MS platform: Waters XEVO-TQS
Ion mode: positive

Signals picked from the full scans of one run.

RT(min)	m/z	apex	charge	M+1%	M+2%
11.21	328.052	1.8e6	-	-	-
11.21	408.702	1.6e6	-	-	-
11.21	123.656	1.5e6	-	-	-
11.21	149.867	1.4e6	-	-	-
11.21	163.855	1.3e6	-	-	-
11.21	149.993	1.3e6	-	-	-
11.21	280.986	1.2e6	-	-	-
11.21	138.022	1.2e6	-	-	-
11.21	328.115	1.2e6	-	-	-
11.25	95.996	2.1e6	-	-	-
11.25	95.807	1.9e6	-	-	-
11.25	96.878	1.5e6	-	-	-
11.25	166.438	1.5e6	-	-	-
11.25	281.112	1.3e6	-	-	-
11.25	409.269	1.3e6	-	-	-
11.25	408.765	1.1e6	-	-	-
11.25	334.857	1.1e6	-	-	-
11.28	166.627	1.7e6	-	-	-
11.28	278.780	1.6e6	-	-	-
11.28	408.828	1.5e6	-	-	-
11.28	125.105	1.4e6	-	-	-
11.28	327.485	1.4e6	-	-	-
11.28	278.717	1.4e6	-	-	-
11.28	248.726	1.0e6	-	-	-
11.31	123.719	1.6e6	-	-	-
11.31	212.307	1.5e6	-	-	-
11.31	348.026	1.5e6	-	-	-
11.31	171.164	1.3e6	-	-	-
11.31	240.787	1.3e6	-	-	-
11.31	347.900	1.3e6	-	-	-
11.31	138.841	1.3e6	-	-	-
11.31	170.723	1.2e6	-	-	-
11.35	167.131	1.7e6	-	-	-
11.35	95.491	1.5e6	-	-	-
11.35	317.089	1.5e6	-	-	-
11.35	170.659	1.5e6	-	-	-
11.35	334.731	1.5e6	-	-	-
11.35	327.737	1.5e6	-	-	-
11.35	163.918	1.4e6	-	-	-
11.35	164.044	1.3e6	-	-	-
